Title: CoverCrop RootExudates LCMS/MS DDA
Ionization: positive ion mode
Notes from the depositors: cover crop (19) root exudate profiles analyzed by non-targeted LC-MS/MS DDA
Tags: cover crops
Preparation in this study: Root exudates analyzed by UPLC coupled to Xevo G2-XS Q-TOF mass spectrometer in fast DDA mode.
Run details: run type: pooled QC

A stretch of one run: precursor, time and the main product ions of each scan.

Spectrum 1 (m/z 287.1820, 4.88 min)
84.045 (62), 95.053 (80), 98.099 (126), 108.041 (72), 119.093 (67), 123.055 (276), 123.062 (159), 123.086 (118), 132.079 (64), 141.007 (109), 145.100 (74), 163.091 (99), 171.129 (81), 173.140 (92), 186.129 (64), 186.140 (84), 187.073 (67), 188.106 (129), 190.082 (72), 200.151 (86), 205.133 (999), 205.142 (550), 206.114 (63), 206.133 (153), 228.135 (64), 242.156 (94), 260.132 (97), 268.186 (76)

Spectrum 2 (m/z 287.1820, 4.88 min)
83.084 (68), 98.093 (129), 107.050 (68), 111.059 (87), 119.019 (55), 121.070 (76), 122.107 (113), 123.059 (573), 135.121 (68), 142.071 (81), 160.112 (70), 160.993 (59), 162.060 (55), 173.104 (68), 174.102 (87), 178.076 (128), 182.156 (55), 185.111 (92), 187.090 (68), 199.132 (74), 200.154 (92), 203.075 (89), 205.135 (999), 206.144 (87), 227.147 (61), 230.162 (71), 233.097 (74), 251.099 (76)

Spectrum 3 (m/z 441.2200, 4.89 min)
100.112 (392), 114.093 (999), 114.105 (157), 121.113 (161), 142.090 (220), 142.124 (157), 158.115 (190), 166.158 (224), 202.002 (168), 226.204 (269), 258.230 (317), 259.140 (168), 265.175 (194), 266.198 (194), 277.082 (176), 293.223 (176), 297.258 (174), 297.267 (281), 314.277 (161), 323.149 (209), 323.264 (164), 324.178 (228), 340.263 (217), 384.226 (209), 397.273 (202), 401.215 (213), 423.233 (254), 424.290 (205)

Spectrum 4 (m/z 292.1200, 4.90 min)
79.058 (394), 95.084 (429), 109.100 (385), 119.048 (579), 119.083 (895), 119.090 (412), 135.078 (569), 136.078 (541), 152.096 (485), 153.053 (429), 158.100 (817), 165.057 (439), 176.114 (551), 183.150 (532), 184.084 (411), 187.117 (630), 192.178 (999), 193.141 (458), 193.187 (495), 205.125 (504), 208.120 (429), 210.129 (458), 211.142 (924), 211.154 (495), 231.088 (476), 234.146 (943), 248.093 (396), 267.048 (551)

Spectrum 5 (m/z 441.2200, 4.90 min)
100.112 (974), 114.090 (999), 148.123 (420), 157.081 (513), 164.043 (313), 196.169 (419), 209.164 (368), 209.172 (374), 210.124 (500), 210.149 (626), 213.206 (953), 220.190 (346), 224.128 (420), 227.179 (366), 228.162 (633), 276.730 (886), 279.249 (393), 297.246 (626), 317.098 (326), 322.255 (440), 340.274 (320), 341.255 (413), 353.238 (333), 360.202 (386), 369.176 (353), 398.221 (386), 423.328 (413), 424.329 (400)

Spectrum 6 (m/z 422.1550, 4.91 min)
109.075 (30), 128.074 (29), 149.024 (403), 150.027 (29), 178.123 (26), 179.083 (32), 193.129 (24), 207.066 (999), 208.065 (88), 217.077 (23), 248.124 (24), 265.127 (25), 288.145 (28), 309.141 (25), 314.239 (42), 316.914 (29), 318.106 (24), 341.151 (26), 341.275 (30), 361.195 (28), 365.197 (69), 365.214 (31), 369.237 (43), 377.205 (28), 381.191 (29), 387.218 (32), 405.213 (53), 405.262 (57)

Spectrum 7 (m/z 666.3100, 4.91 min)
138.093 (43), 347.141 (21), 378.105 (42), 466.208 (38), 485.254 (28), 503.203 (25), 557.335 (24), 567.199 (23), 631.278 (36), 648.315 (999), 649.318 (326)

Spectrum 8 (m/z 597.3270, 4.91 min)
137.099 (357), 168.032 (452), 185.140 (488), 193.090 (904), 241.201 (535), 261.090 (511), 283.066 (404), 284.123 (607), 301.101 (413), 324.208 (392), 338.099 (964), 348.177 (595), 390.226 (809), 411.658 (619), 413.352 (500), 421.767 (964), 422.253 (999), 428.145 (511), 428.177 (392), 446.208 (392), 461.171 (523), 488.587 (357), 488.723 (416), 504.245 (357), 534.246 (595), 563.282 (559), 579.293 (333), 581.223 (333)

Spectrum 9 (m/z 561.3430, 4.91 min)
103.045 (360), 131.075 (731), 135.109 (360), 136.085 (412), 142.054 (330), 166.121 (402), 171.079 (381), 177.110 (402), 199.131 (484), 236.160 (474), 284.216 (412), 301.184 (340), 337.040 (381), 348.178 (742), 350.160 (835), 385.154 (350), 386.242 (402), 387.212 (422), 391.203 (597), 437.013 (340), 445.795 (392), 463.184 (433), 465.188 (999), 471.248 (422), 480.126 (340), 526.375 (711), 544.332 (433), 545.213 (484)

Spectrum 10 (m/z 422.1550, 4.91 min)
114.095 (27), 121.033 (41), 134.099 (34), 139.073 (23), 143.027 (26), 149.023 (612), 150.028 (71), 156.110 (30), 207.067 (999), 208.067 (86), 208.080 (64), 247.042 (23), 248.194 (21), 263.133 (24), 306.188 (22), 308.132 (22), 341.656 (39), 361.290 (26), 363.187 (21), 377.125 (22), 378.254 (24), 379.220 (31), 391.692 (28), 404.255 (23), 404.271 (26), 405.191 (26), 405.235 (56), 422.154 (26)

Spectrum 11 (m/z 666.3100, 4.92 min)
138.096 (22), 648.316 (999), 649.316 (273)

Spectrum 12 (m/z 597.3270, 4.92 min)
93.069 (348), 174.149 (438), 175.118 (325), 204.134 (314), 221.107 (494), 227.176 (314), 280.167 (999), 311.195 (640), 405.138 (539), 410.085 (337), 410.658 (404), 426.330 (337), 438.087 (325), 442.256 (337), 452.810 (337), 453.113 (483), 468.266 (540), 478.790 (337), 511.001 (651), 524.242 (359), 526.437 (438), 532.803 (831), 536.256 (550), 554.433 (797), 579.384 (382), 580.294 (640), 580.354 (438), 589.861 (337)

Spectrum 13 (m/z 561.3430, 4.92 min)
100.040 (537), 130.050 (403), 133.088 (999), 143.117 (537), 173.098 (537), 189.113 (537), 219.130 (552), 242.046 (909), 266.138 (611), 282.193 (909), 285.147 (447), 303.116 (432), 337.167 (537), 343.208 (522), 358.109 (596), 366.661 (492), 410.116 (925), 410.487 (492), 445.106 (462), 452.161 (656), 459.728 (492), 484.353 (462), 489.863 (492), 490.348 (417), 497.209 (417), 521.313 (954), 544.305 (865), 551.386 (537)

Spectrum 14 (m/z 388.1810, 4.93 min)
100.112 (206), 103.042 (196), 112.097 (268), 114.096 (167), 115.084 (216), 120.083 (271), 124.120 (336), 149.063 (274), 160.043 (231), 163.111 (212), 165.095 (209), 169.076 (199), 184.075 (480), 202.093 (271), 203.099 (170), 206.121 (239), 222.150 (305), 234.068 (167), 240.165 (219), 247.107 (170), 268.210 (209), 272.163 (999), 273.178 (225), 288.177 (529), 316.159 (196), 365.215 (248), 370.208 (206), 370.237 (219)

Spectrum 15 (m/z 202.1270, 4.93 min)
91.056 (82), 105.068 (70), 110.103 (40), 115.055 (125), 119.049 (41), 121.076 (115), 126.002 (44), 128.061 (78), 129.070 (122), 131.077 (38), 133.072 (44), 142.076 (48), 145.078 (56), 145.098 (44), 157.105 (61), 158.098 (999), 159.088 (42), 159.101 (129), 159.109 (80), 172.113 (931), 172.125 (228), 173.091 (47), 173.108 (100), 173.120 (150), 186.124 (87), 186.133 (76), 187.129 (62), 202.128 (46)

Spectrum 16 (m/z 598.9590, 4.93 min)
155.013 (287), 192.148 (247), 204.109 (311), 210.140 (263), 311.105 (415), 311.184 (327), 317.065 (295), 341.251 (255), 371.212 (311), 392.188 (335), 419.234 (999), 437.159 (263), 442.198 (415), 449.986 (462), 455.086 (415), 461.346 (327), 477.935 (925), 480.536 (255), 482.346 (271), 497.675 (542), 509.662 (383), 511.004 (247), 519.780 (279), 521.154 (375), 536.927 (255), 537.397 (263), 547.357 (295), 570.332 (438)

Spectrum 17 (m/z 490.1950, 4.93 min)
86.095 (53), 93.070 (44), 104.109 (388), 114.094 (91), 127.078 (58), 146.981 (51), 152.107 (53), 174.148 (44), 192.165 (72), 204.121 (60), 216.172 (46), 240.082 (50), 244.097 (54), 306.884 (47), 307.154 (290), 308.156 (48), 317.144 (81), 346.180 (48), 346.237 (64), 391.240 (55), 431.145 (999), 432.142 (64), 442.293 (51), 445.179 (49), 450.242 (65), 454.207 (44), 473.309 (59), 474.273 (46)

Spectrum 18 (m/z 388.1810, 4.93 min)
96.084 (309), 103.038 (320), 107.050 (469), 114.098 (309), 115.012 (370), 123.085 (828), 138.036 (386), 182.129 (475), 184.072 (411), 184.080 (764), 194.125 (353), 206.120 (999), 210.119 (330), 211.114 (359), 215.082 (502), 222.063 (293), 240.074 (341), 240.160 (408), 272.163 (301), 272.173 (646), 273.182 (375), 290.113 (380), 312.035 (315), 315.107 (375), 316.156 (353), 330.233 (420), 347.162 (326), 388.186 (605)

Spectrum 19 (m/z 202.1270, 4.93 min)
105.072 (103), 115.056 (90), 119.082 (135), 119.095 (156), 121.001 (101), 121.019 (99), 121.067 (92), 121.080 (275), 129.072 (114), 131.050 (130), 133.105 (233), 144.080 (160), 146.097 (279), 153.019 (95), 155.093 (106), 158.094 (999), 158.104 (773), 159.078 (117), 159.088 (224), 159.104 (120), 159.113 (112), 160.098 (103), 172.112 (992), 172.119 (348), 173.123 (270), 174.102 (101), 186.133 (183), 187.045 (114)

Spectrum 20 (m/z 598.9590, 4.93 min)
178.087 (270), 178.140 (593), 197.132 (255), 260.193 (308), 266.212 (330), 280.145 (999), 311.176 (330), 319.206 (706), 326.139 (360), 358.131 (270), 389.124 (255), 394.158 (285), 400.139 (428), 401.190 (300), 419.208 (270), 449.718 (323), 455.162 (293), 458.287 (398), 467.016 (353), 488.302 (308), 506.197 (270), 520.783 (360), 528.191 (285), 540.336 (270), 564.147 (338), 567.235 (376), 581.256 (789), 581.358 (323)

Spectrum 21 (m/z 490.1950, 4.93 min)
99.047 (153), 104.108 (887), 104.112 (241), 114.092 (163), 142.094 (150), 153.056 (119), 160.052 (184), 163.113 (145), 174.150 (303), 192.162 (166), 206.127 (127), 260.069 (155), 268.224 (127), 273.071 (158), 277.110 (132), 307.154 (389), 307.180 (228), 370.726 (119), 374.146 (137), 377.152 (119), 391.195 (132), 402.289 (192), 431.154 (999), 432.150 (202), 454.180 (132), 472.280 (168), 472.299 (155), 473.230 (153)

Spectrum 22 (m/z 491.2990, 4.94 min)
109.070 (618), 114.091 (666), 127.073 (454), 134.106 (444), 139.114 (463), 174.152 (999), 174.160 (432), 175.151 (598), 189.103 (917), 192.162 (804), 194.127 (570), 207.072 (560), 211.155 (666), 212.121 (454), 223.115 (512), 274.188 (685), 309.147 (492), 320.279 (454), 325.182 (463), 328.097 (541), 366.162 (724), 392.137 (502), 432.233 (541), 433.171 (917), 442.688 (608), 452.374 (473), 456.275 (676), 473.315 (550)

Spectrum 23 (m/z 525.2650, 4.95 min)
114.099 (763), 129.103 (333), 167.045 (341), 210.150 (999), 222.119 (471), 257.031 (357), 263.107 (333), 289.189 (325), 303.125 (999), 323.216 (357), 323.993 (471), 339.242 (382), 378.152 (487), 379.164 (422), 381.300 (585), 381.786 (317), 388.311 (406), 436.203 (390), 444.315 (365), 453.349 (398), 460.335 (349), 491.166 (357), 507.235 (406), 507.265 (885), 508.219 (374), 508.289 (398), 508.393 (333), 517.877 (374)

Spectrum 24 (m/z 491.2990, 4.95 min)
114.093 (466), 121.103 (311), 163.109 (287), 165.108 (451), 171.108 (427), 174.150 (999), 174.159 (560), 175.151 (769), 177.055 (303), 192.158 (334), 193.061 (303), 196.172 (396), 199.118 (303), 212.143 (544), 217.158 (388), 228.159 (357), 236.173 (303), 241.831 (295), 291.136 (287), 308.145 (420), 320.269 (342), 337.233 (357), 349.190 (396), 364.201 (412), 377.183 (691), 379.197 (319), 433.200 (552), 458.120 (295)

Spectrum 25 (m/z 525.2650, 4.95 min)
127.077 (511), 140.107 (409), 167.081 (647), 203.145 (601), 212.175 (454), 217.121 (420), 227.188 (999), 228.164 (454), 229.165 (647), 238.089 (601), 248.102 (522), 269.145 (511), 303.186 (465), 324.169 (556), 382.229 (511), 389.292 (488), 392.179 (749), 399.173 (465), 407.198 (726), 427.165 (443), 438.777 (420), 441.946 (942), 444.845 (909), 471.316 (488), 507.255 (885), 507.299 (455), 507.320 (741), 508.333 (488)

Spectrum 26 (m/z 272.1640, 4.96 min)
73.043 (23), 121.111 (24), 146.094 (22), 172.113 (999), 173.116 (104), 173.131 (22), 183.106 (23), 184.108 (22), 191.118 (29), 230.119 (22)

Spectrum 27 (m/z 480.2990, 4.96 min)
100.083 (238), 114.091 (685), 122.104 (183), 158.122 (209), 162.121 (219), 211.079 (206), 228.170 (248), 294.144 (189), 295.211 (173), 296.144 (206), 302.186 (189), 335.767 (352), 351.247 (386), 351.264 (244), 351.739 (222), 352.243 (186), 408.274 (299), 408.288 (999), 408.301 (272), 408.778 (587), 408.802 (202), 420.209 (251), 436.196 (170), 462.295 (261), 463.228 (209), 463.255 (223), 463.272 (260), 480.297 (692)

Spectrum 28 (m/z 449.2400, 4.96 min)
86.061 (115), 116.105 (115), 125.099 (106), 128.069 (76), 138.100 (96), 142.056 (74), 147.077 (82), 172.143 (129), 179.157 (106), 192.137 (78), 193.122 (145), 215.132 (96), 217.110 (999), 220.126 (76), 235.163 (176), 241.164 (86), 281.094 (86), 290.172 (94), 307.206 (108), 368.262 (86), 386.220 (80), 390.216 (98), 390.247 (119), 391.834 (92), 432.216 (192), 432.241 (133), 432.277 (123), 432.310 (82)

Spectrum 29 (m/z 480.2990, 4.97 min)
108.048 (219), 114.090 (363), 114.094 (695), 166.128 (235), 244.213 (362), 246.149 (267), 279.203 (256), 279.218 (458), 279.719 (247), 294.220 (271), 304.221 (239), 341.887 (327), 351.757 (845), 352.225 (203), 358.222 (203), 404.169 (335), 407.790 (566), 408.291 (999), 408.787 (828), 422.306 (199), 437.216 (546), 445.214 (299), 450.279 (191), 458.831 (267), 462.285 (194), 463.199 (267), 463.269 (213), 463.281 (231)

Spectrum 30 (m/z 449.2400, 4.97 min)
98.034 (63), 112.118 (98), 117.069 (66), 121.074 (71), 139.086 (62), 146.106 (66), 166.122 (90), 175.118 (64), 201.133 (95), 210.150 (106), 217.104 (999), 223.095 (60), 223.146 (64), 230.121 (68), 236.133 (74), 239.181 (59), 263.095 (95), 263.164 (71), 274.163 (99), 280.152 (95), 282.102 (60), 321.158 (84), 332.071 (71), 367.895 (74), 387.237 (63), 387.257 (64), 391.242 (122), 432.238 (71)

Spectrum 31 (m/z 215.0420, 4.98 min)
115.052 (586), 115.058 (300), 121.031 (725), 129.068 (324), 129.076 (199), 131.047 (293), 131.089 (197), 141.068 (407), 141.072 (743), 143.093 (247), 144.058 (999), 144.064 (399), 145.063 (197), 157.094 (212), 158.063 (311), 158.098 (450), 159.084 (432), 169.071 (287), 170.076 (336), 171.100 (193), 172.122 (239), 174.129 (266), 187.097 (330), 188.149 (374), 199.129 (193), 200.138 (467), 200.154 (300), 201.156 (259)

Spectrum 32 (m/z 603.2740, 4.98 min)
84.046 (802), 149.009 (454), 217.171 (454), 227.087 (530), 247.126 (469), 250.145 (999), 310.179 (530), 336.667 (757), 341.251 (530), 392.222 (893), 404.234 (923), 406.193 (741), 406.694 (545), 423.216 (968), 444.266 (605), 490.312 (530), 493.183 (454), 513.460 (469), 525.302 (530), 532.760 (469), 545.516 (620), 562.343 (484), 568.140 (908), 574.284 (620), 585.326 (757), 586.332 (666), 586.391 (636), 595.258 (696)

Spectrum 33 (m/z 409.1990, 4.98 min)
105.072 (812), 110.068 (461), 112.117 (999), 114.098 (571), 155.109 (812), 177.099 (494), 179.107 (769), 187.082 (780), 215.129 (472), 223.092 (790), 229.158 (461), 236.167 (450), 251.112 (691), 262.183 (780), 264.194 (867), 269.124 (505), 301.152 (582), 310.172 (582), 311.171 (505), 316.207 (604), 326.238 (483), 349.225 (691), 368.211 (461), 390.231 (571), 391.202 (505), 391.223 (714), 392.277 (691), 399.738 (582)

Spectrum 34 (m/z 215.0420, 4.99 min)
91.054 (392), 94.043 (129), 107.051 (136), 115.059 (687), 116.062 (253), 121.032 (454), 121.091 (175), 131.091 (438), 132.091 (138), 141.070 (999), 141.078 (210), 143.087 (224), 144.055 (345), 144.061 (183), 144.079 (174), 156.100 (188), 157.107 (217), 158.099 (253), 159.081 (353), 169.073 (329), 169.091 (183), 172.083 (156), 172.122 (273), 185.109 (149), 186.134 (129), 187.133 (153), 197.064 (168), 199.137 (185)

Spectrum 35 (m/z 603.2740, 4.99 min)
86.102 (330), 164.122 (330), 170.125 (677), 177.116 (314), 178.115 (281), 210.157 (314), 216.122 (314), 227.184 (999), 229.131 (338), 244.206 (322), 276.731 (702), 304.163 (660), 305.170 (344), 338.179 (413), 341.273 (380), 377.161 (462), 391.235 (314), 425.819 (338), 434.193 (487), 451.742 (462), 473.239 (289), 525.839 (429), 545.080 (380), 556.168 (338), 560.310 (545), 585.307 (388), 586.164 (322), 587.156 (495)

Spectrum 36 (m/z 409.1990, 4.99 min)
100.112 (100), 114.089 (105), 115.059 (125), 117.066 (112), 123.092 (154), 124.091 (110), 135.092 (103), 172.131 (100), 177.121 (120), 183.094 (122), 203.128 (134), 263.150 (129), 269.114 (100), 271.146 (117), 278.169 (151), 282.145 (191), 286.100 (107), 307.188 (103), 309.230 (119), 321.166 (122), 323.017 (132), 327.172 (188), 336.136 (242), 337.213 (112), 347.203 (110), 379.713 (107), 391.206 (138), 409.195 (999)

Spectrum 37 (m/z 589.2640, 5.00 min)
125.037 (560), 220.162 (575), 248.124 (590), 249.109 (802), 250.163 (908), 277.067 (817), 300.212 (711), 317.097 (757), 326.206 (711), 328.160 (605), 331.129 (878), 365.148 (636), 365.201 (666), 396.803 (711), 411.737 (787), 424.205 (772), 445.848 (515), 463.245 (711), 487.260 (545), 487.806 (515), 507.763 (696), 527.254 (530), 535.267 (500), 540.214 (560), 543.157 (575), 547.247 (757), 570.540 (999), 571.266 (727)

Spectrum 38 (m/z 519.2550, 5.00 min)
86.106 (297), 101.063 (388), 114.092 (916), 151.083 (322), 156.089 (322), 177.100 (999), 181.125 (462), 184.078 (301), 189.152 (413), 210.157 (454), 224.128 (512), 224.138 (355), 228.162 (355), 317.158 (330), 340.259 (644), 349.190 (438), 354.260 (314), 381.116 (470), 390.789 (438), 397.141 (305), 417.211 (314), 435.199 (330), 435.337 (347), 450.247 (338), 456.400 (454), 459.265 (570), 475.260 (363), 502.323 (316)

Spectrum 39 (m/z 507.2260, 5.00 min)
70.065 (425), 112.113 (376), 120.087 (772), 135.081 (405), 149.101 (444), 155.024 (425), 191.150 (386), 192.157 (376), 207.130 (541), 208.159 (454), 229.159 (415), 256.167 (705), 277.121 (376), 307.081 (405), 315.119 (618), 349.068 (396), 369.715 (376), 379.240 (376), 413.135 (376), 418.229 (376), 444.320 (367), 446.309 (802), 463.252 (531), 464.266 (695), 479.324 (367), 489.178 (608), 490.291 (999), 498.279 (357)

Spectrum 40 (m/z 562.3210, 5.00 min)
89.062 (437), 103.038 (203), 133.086 (999), 147.065 (334), 152.111 (198), 161.123 (166), 177.109 (504), 178.127 (230), 184.062 (239), 187.135 (345), 195.128 (184), 205.150 (359), 260.138 (207), 306.141 (212), 401.128 (175), 404.149 (262), 434.136 (327), 439.148 (244), 440.226 (175), 481.834 (203), 482.313 (235), 517.280 (216), 534.233 (203), 545.224 (258), 545.268 (483), 545.315 (359), 546.287 (230), 562.326 (412)

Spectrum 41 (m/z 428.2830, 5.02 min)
94.076 (40), 114.091 (999), 115.099 (65), 131.119 (42), 131.130 (36), 135.089 (53), 149.093 (26), 208.143 (31), 209.166 (53), 226.135 (28), 226.193 (29), 227.177 (669), 228.158 (120), 228.180 (131), 229.164 (39), 244.202 (103), 244.214 (29), 269.179 (26), 279.203 (45), 279.217 (103), 280.220 (40), 369.201 (28), 387.193 (39), 392.230 (29), 410.229 (70), 410.263 (28), 410.315 (26), 428.284 (37)

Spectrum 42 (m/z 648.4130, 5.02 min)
86.102 (188), 112.108 (247), 299.098 (212), 307.163 (405), 365.196 (999), 390.154 (223), 395.225 (335), 396.191 (182), 410.230 (194), 414.209 (170), 424.223 (170), 430.024 (282), 462.196 (300), 485.212 (182), 515.427 (452), 546.212 (223), 548.263 (253), 548.428 (370), 553.807 (388), 570.717 (259), 586.269 (276), 588.224 (206), 592.298 (176), 604.240 (229), 605.236 (194), 626.190 (170), 631.297 (288), 639.967 (176)

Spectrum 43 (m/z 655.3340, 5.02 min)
89.067 (888), 112.121 (999), 135.121 (602), 145.060 (650), 171.073 (571), 229.133 (650), 235.123 (777), 287.154 (745), 319.132 (571), 325.158 (682), 327.296 (571), 338.142 (761), 351.274 (571), 370.266 (571), 381.772 (793), 384.202 (745), 441.293 (571), 448.132 (745), 472.090 (571), 505.907 (698), 507.062 (745), 517.385 (698), 527.260 (571), 538.283 (619), 585.361 (761), 610.350 (602), 618.748 (983), 619.318 (619)

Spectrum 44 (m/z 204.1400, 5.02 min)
91.055 (64), 105.072 (41), 119.087 (37), 119.094 (27), 128.065 (24), 129.072 (27), 130.076 (35), 131.087 (51), 132.082 (97), 134.098 (967), 135.104 (39), 144.083 (59), 144.100 (24), 146.095 (77), 146.104 (68), 147.102 (164), 147.112 (54), 158.097 (66), 159.088 (29), 160.112 (999), 160.119 (388), 161.119 (228), 161.128 (53), 174.119 (49), 174.130 (257), 175.129 (27), 175.142 (61), 176.099 (62)

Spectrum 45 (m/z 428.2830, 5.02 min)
96.088 (37), 114.092 (999), 114.101 (226), 115.081 (55), 115.096 (81), 125.101 (33), 128.113 (34), 131.123 (79), 155.124 (42), 210.102 (44), 213.146 (51), 227.174 (447), 227.189 (107), 228.167 (268), 229.165 (30), 237.070 (89), 244.206 (114), 247.058 (39), 275.102 (29), 279.211 (98), 287.184 (33), 293.152 (40), 298.214 (59), 330.144 (31), 365.215 (37), 389.116 (42), 410.222 (85), 411.313 (53)

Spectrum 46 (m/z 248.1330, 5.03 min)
91.058 (97), 95.018 (80), 107.086 (126), 108.080 (78), 108.088 (91), 119.086 (172), 122.096 (114), 122.105 (88), 124.070 (110), 132.080 (134), 136.082 (290), 137.085 (167), 142.076 (89), 147.121 (163), 150.093 (691), 150.101 (125), 160.075 (441), 160.108 (91), 160.118 (217), 171.115 (92), 174.109 (79), 176.105 (134), 178.084 (999), 178.097 (306), 179.091 (110), 202.157 (83), 206.160 (82), 220.167 (91)

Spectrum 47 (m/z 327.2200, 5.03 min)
69.069 (151), 83.083 (84), 94.076 (91), 95.088 (119), 100.109 (82), 105.073 (146), 110.062 (130), 114.092 (999), 114.102 (146), 126.089 (92), 128.129 (272), 131.089 (108), 138.130 (146), 140.119 (84), 161.100 (87), 166.121 (84), 193.139 (91), 196.169 (212), 204.982 (219), 209.172 (126), 210.169 (92), 224.026 (105), 238.161 (126), 246.148 (149), 250.071 (169), 265.240 (146), 284.202 (84), 292.233 (112)

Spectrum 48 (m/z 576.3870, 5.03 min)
99.043 (787), 115.081 (333), 133.085 (702), 177.114 (454), 177.122 (353), 207.072 (383), 219.161 (454), 256.080 (464), 259.094 (656), 278.155 (343), 285.917 (323), 303.145 (373), 319.158 (343), 359.230 (504), 371.659 (343), 386.226 (999), 420.736 (333), 427.196 (535), 452.175 (363), 482.492 (394), 487.299 (394), 487.316 (394), 494.210 (323), 520.749 (565), 529.318 (666), 540.267 (394), 554.871 (716), 559.290 (481)

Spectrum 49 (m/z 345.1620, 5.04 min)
95.081 (514), 125.060 (485), 135.077 (572), 136.118 (407), 137.104 (699), 140.131 (582), 140.143 (417), 159.084 (619), 164.070 (514), 166.087 (543), 168.084 (611), 173.120 (669), 175.082 (482), 182.156 (446), 196.135 (407), 204.107 (453), 210.054 (999), 212.049 (485), 213.097 (417), 246.149 (786), 264.057 (534), 264.143 (631), 264.164 (912), 300.235 (621), 305.141 (501), 309.224 (640), 326.296 (475), 328.228 (621)

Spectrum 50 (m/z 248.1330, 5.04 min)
91.057 (80), 105.072 (60), 106.075 (51), 107.097 (59), 119.087 (94), 121.069 (49), 121.102 (78), 122.096 (136), 133.098 (57), 133.111 (57), 135.122 (67), 136.074 (146), 136.084 (74), 137.079 (57), 145.110 (51), 147.076 (70), 147.116 (87), 150.091 (692), 160.076 (437), 160.110 (49), 163.063 (51), 164.105 (52), 178.087 (999), 179.091 (149), 201.118 (50), 202.160 (55), 206.152 (104), 220.165 (108)

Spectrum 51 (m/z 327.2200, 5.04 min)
96.084 (105), 100.113 (118), 105.071 (36), 114.093 (999), 121.100 (35), 125.096 (48), 137.062 (57), 137.100 (64), 148.119 (41), 154.132 (105), 155.130 (53), 165.058 (43), 168.141 (44), 172.116 (40), 182.159 (57), 196.175 (75), 204.977 (107), 204.988 (67), 209.173 (34), 209.184 (48), 213.182 (56), 213.193 (98), 223.142 (33), 246.149 (61), 266.225 (45), 292.237 (42), 300.145 (37), 310.220 (55)
